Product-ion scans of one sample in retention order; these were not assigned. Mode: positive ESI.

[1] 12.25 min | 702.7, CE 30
54.5 (153), 61.7 (146), 65.6 (148), 68.3 (157), 71.2 (199), 71.3 (148), 74.3 (146), 88.8 (144), 118.8 (153), 124.1 (178), 209.1 (152), 221.4 (999), 225.0 (157), 255.0 (165), 277.5 (172), 301.5 (263), 622.1 (160), 622.1 (161)

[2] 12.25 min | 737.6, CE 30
55.1 (608), 58.5 (730), 58.7 (610), 68.2 (725), 74.1 (824), 85.3 (568), 91.1 (799), 101.1 (625), 105.2 (599), 197.7 (919), 200.2 (744), 207.8 (661), 225.7 (999), 225.7 (971), 228.2 (626), 247.5 (645), 372.4 (687), 540.9 (693)

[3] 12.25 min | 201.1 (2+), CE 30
63.0 (286), 63.0 (280), 63.7 (284), 65.5 (331), 67.6 (278), 71.1 (269), 71.1 (276), 84.6 (282), 98.8 (303), 98.9 (280), 155.6 (287), 222.0 (999), 222.0 (508), 267.9 (301), 270.6 (298), 301.5 (509), 305.8 (274), 364.3 (312)

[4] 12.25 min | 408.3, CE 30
50.4 (204), 63.2 (212), 63.5 (243), 63.5 (248), 66.1 (217), 68.7 (274), 68.8 (211), 68.8 (217), 71.3 (217), 71.8 (210), 74.8 (204), 85.8 (212), 91.8 (209), 194.6 (231), 210.4 (227), 222.0 (999), 245.8 (206), 301.5 (221)

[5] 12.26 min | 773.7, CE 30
57.2 (366), 62.5 (490), 64.8 (386), 64.9 (452), 67.5 (375), 70.5 (432), 70.5 (445), 80.2 (428), 85.0 (376), 90.6 (488), 116.5 (408), 151.9 (414), 182.0 (405), 224.9 (999), 226.8 (519), 232.5 (392), 301.5 (545), 448.4 (454)

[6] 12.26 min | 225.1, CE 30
52.0 (673), 53.0 (698), 53.3 (763), 55.7 (690), 55.8 (723), 58.4 (999), 58.7 (786), 62.4 (786), 62.5 (819), 64.1 (711), 65.0 (811), 73.6 (804), 73.6 (872), 112.6 (763), 112.6 (840), 112.7 (739), 115.5 (824), 118.2 (765)

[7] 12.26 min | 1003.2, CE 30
83.9 (301), 89.8 (353), 100.3 (310), 101.6 (362), 102.1 (389), 115.0 (349), 118.6 (370), 121.9 (322), 174.1 (382), 214.9 (390), 282.3 (393), 301.5 (643), 301.5 (999), 318.4 (340), 340.4 (327), 350.1 (368), 686.7 (406), 762.3 (483)

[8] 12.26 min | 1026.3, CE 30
74.7 (291), 115.3 (273), 133.9 (270), 140.9 (272), 156.4 (300), 195.5 (275), 222.4 (999), 260.5 (289), 271.2 (287), 301.5 (321), 301.5 (309), 422.3 (311), 500.3 (283), 528.8 (281), 544.3 (290), 576.9 (344), 674.8 (336), 939.4 (349)

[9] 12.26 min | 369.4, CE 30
51.7 (378), 60.8 (474), 60.9 (312), 61.8 (367), 63.2 (346), 64.8 (365), 65.7 (380), 65.8 (428), 76.8 (324), 81.2 (383), 81.2 (324), 82.3 (379), 106.6 (333), 133.6 (326), 192.8 (339), 222.4 (509), 222.4 (999), 301.5 (573)

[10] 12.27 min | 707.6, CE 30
56.6 (250), 57.6 (244), 63.0 (279), 65.5 (312), 68.2 (321), 68.2 (325), 68.2 (271), 78.2 (284), 92.5 (257), 135.4 (249), 139.5 (258), 190.3 (240), 214.1 (270), 270.9 (364), 301.5 (999), 363.4 (315), 379.1 (266), 499.4 (355)

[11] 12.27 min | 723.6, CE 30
63.1 (364), 68.4 (349), 71.1 (337), 74.1 (405), 77.5 (383), 88.6 (330), 139.0 (331), 167.2 (332), 204.9 (334), 219.4 (378), 224.2 (999), 262.3 (372), 265.5 (325), 377.1 (341), 394.2 (345), 397.8 (337), 454.0 (362), 682.1 (375)

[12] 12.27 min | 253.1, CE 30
62.7 (685), 62.9 (752), 68.2 (699), 68.2 (676), 77.3 (692), 82.8 (669), 93.3 (655), 97.4 (742), 123.1 (792), 133.8 (717), 166.1 (748), 174.3 (685), 187.8 (683), 197.4 (664), 208.1 (721), 216.1 (714), 225.4 (933), 225.4 (999)

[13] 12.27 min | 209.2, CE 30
59.2 (773), 62.9 (704), 63.1 (750), 68.3 (743), 68.7 (797), 69.4 (788), 77.6 (746), 89.2 (786), 97.5 (824), 114.0 (817), 131.0 (866), 133.8 (719), 134.4 (731), 162.7 (717), 174.9 (759), 185.3 (999), 190.9 (773), 197.0 (892)

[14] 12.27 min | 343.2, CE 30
53.8 (216), 58.9 (248), 58.9 (213), 61.2 (216), 63.2 (216), 68.8 (232), 68.9 (279), 68.9 (258), 68.9 (217), 68.9 (230), 71.8 (243), 78.1 (308), 95.5 (222), 135.0 (230), 222.7 (412), 222.7 (999), 225.3 (218), 301.5 (282)

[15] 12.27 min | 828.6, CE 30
63.3 (546), 68.2 (528), 68.4 (447), 77.4 (441), 87.4 (606), 175.1 (574), 190.8 (459), 212.7 (565), 216.8 (478), 220.0 (585), 225.2 (888), 225.2 (999), 341.2 (695), 386.2 (583), 410.8 (547), 545.7 (645), 656.8 (511)

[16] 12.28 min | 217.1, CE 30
50.5 (944), 58.4 (811), 62.8 (846), 63.0 (766), 63.0 (845), 68.3 (999), 71.2 (794), 104.5 (690), 119.4 (758), 134.7 (777), 178.2 (960), 184.9 (768), 187.3 (892), 210.9 (792)

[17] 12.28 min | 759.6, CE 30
54.5 (331), 55.3 (378), 62.9 (340), 63.1 (359), 64.0 (358), 68.2 (409), 80.8 (364), 80.9 (470), 91.5 (383), 92.8 (406), 103.6 (349), 121.9 (359), 130.3 (347), 144.2 (365), 153.8 (436), 168.9 (345), 223.2 (999), 379.3 (355)

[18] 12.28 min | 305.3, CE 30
52.4 (319), 56.2 (310), 62.9 (357), 62.9 (355), 62.9 (345), 65.3 (410), 65.3 (305), 65.4 (321), 69.6 (400), 71.0 (388), 77.3 (326), 78.1 (352), 84.5 (308), 102.2 (388), 112.5 (380), 160.9 (401), 173.9 (359), 301.5 (999)

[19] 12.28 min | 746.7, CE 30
56.5 (586), 61.0 (600), 63.4 (675), 63.4 (588), 63.5 (469), 68.7 (489), 81.8 (510), 92.0 (452), 112.3 (500), 114.3 (532), 156.5 (547), 182.6 (462), 221.4 (464), 301.5 (975), 301.5 (999), 321.9 (518), 679.5 (559), 704.0 (607)

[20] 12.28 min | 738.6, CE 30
65.6 (497), 66.7 (494), 68.4 (501), 71.2 (521), 73.8 (553), 75.6 (485), 152.7 (546), 165.4 (572), 195.2 (607), 200.5 (579), 201.2 (622), 224.6 (999), 224.6 (917), 275.1 (481), 301.5 (590), 486.7 (489), 573.1 (500), 654.2 (614)

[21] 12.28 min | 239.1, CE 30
50.1 (353), 63.0 (320), 63.1 (310), 65.8 (325), 80.1 (346), 91.2 (346), 91.2 (390), 94.9 (348), 99.5 (414), 113.3 (380), 113.6 (336), 132.1 (328), 136.4 (357), 139.5 (339), 152.9 (430), 173.1 (352), 202.6 (363), 224.4 (999)

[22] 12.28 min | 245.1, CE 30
50.6 (227), 58.5 (217), 63.2 (245), 65.7 (303), 68.4 (263), 68.4 (349), 68.4 (260), 68.6 (220), 71.3 (259), 71.3 (238), 75.2 (282), 112.2 (227), 129.5 (244), 155.3 (240), 190.2 (275), 199.6 (268), 220.9 (999), 220.9 (692)

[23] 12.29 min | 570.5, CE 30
57.1 (461), 67.5 (237), 68.4 (288), 71.2 (223), 71.3 (271), 74.4 (239), 77.6 (215), 78.5 (242), 96.1 (239), 106.4 (233), 118.6 (252), 126.7 (235), 221.1 (711), 221.1 (999), 270.2 (233), 301.5 (514), 339.0 (248), 430.8 (225)

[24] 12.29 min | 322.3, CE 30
63.0 (450), 65.6 (409), 68.3 (388), 68.3 (427), 68.3 (459), 68.4 (392), 71.2 (422), 74.2 (451), 74.9 (385), 76.5 (448), 84.7 (394), 97.5 (404), 118.6 (390), 120.4 (419), 160.8 (381), 183.2 (412), 223.9 (999), 224.7 (380)

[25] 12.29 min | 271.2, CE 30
50.9 (608), 58.3 (791), 62.9 (553), 63.0 (619), 63.0 (621), 65.6 (561), 77.0 (556), 80.9 (560), 84.5 (619), 91.1 (570), 93.9 (578), 100.3 (552), 119.6 (662), 191.3 (618), 225.3 (999), 225.3 (720), 237.5 (628), 242.3 (630)

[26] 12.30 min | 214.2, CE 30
53.5 (725), 59.1 (639), 63.5 (629), 63.5 (808), 65.3 (600), 66.1 (774), 67.8 (770), 68.5 (829), 68.8 (820), 71.6 (764), 78.1 (999), 102.1 (792), 115.5 (665), 120.9 (830), 152.8 (671)

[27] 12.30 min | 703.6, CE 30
61.4 (196), 62.8 (213), 68.5 (286), 71.4 (213), 92.2 (195), 109.7 (195), 109.8 (205), 115.3 (224), 118.3 (246), 152.4 (217), 208.9 (213), 222.3 (999), 266.1 (256), 275.2 (221), 301.5 (558), 446.7 (204), 503.5 (202), 628.4 (215)

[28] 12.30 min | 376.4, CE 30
50.5 (396), 56.0 (367), 56.4 (460), 57.1 (346), 63.1 (440), 63.2 (393), 63.2 (390), 65.5 (350), 65.7 (477), 68.4 (348), 96.1 (330), 106.5 (380), 119.9 (460), 131.9 (379), 141.3 (376), 255.1 (330), 301.5 (999), 346.7 (390)

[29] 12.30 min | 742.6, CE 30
54.8 (272), 58.3 (330), 77.2 (284), 117.6 (286), 128.7 (337), 133.1 (327), 156.1 (298), 169.6 (285), 222.6 (999), 222.6 (386), 226.0 (294), 296.2 (318), 297.3 (278), 301.5 (378), 661.5 (362), 683.7 (321), 722.7 (288), 733.8 (298)

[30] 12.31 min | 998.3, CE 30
71.4 (451), 98.5 (401), 107.2 (418), 107.2 (409), 117.0 (503), 127.1 (454), 128.7 (442), 168.7 (452), 169.4 (414), 217.5 (467), 225.4 (999), 500.1 (412)

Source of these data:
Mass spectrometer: Thermo Q Exactive HF-X Orbitrap
Preparation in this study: Plasma fractionated by FPLC (Superose 6); lipids extracted with MTBE/methanol/water with SPLASH internal standard; reversed-phase C30 LC-MS, Q Exactive HF-X, polarity switching, 200-1400 m/z.
Sample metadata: method: reversed phase C30, polarity switching; run type: pooled QC; sample source: Plasma VLDL Fraction; material: Blood (plasma); chromatography: Reversed phase; Thermo Accucore C30 (150 x 2.1 mm, 2.6 µm)
Study: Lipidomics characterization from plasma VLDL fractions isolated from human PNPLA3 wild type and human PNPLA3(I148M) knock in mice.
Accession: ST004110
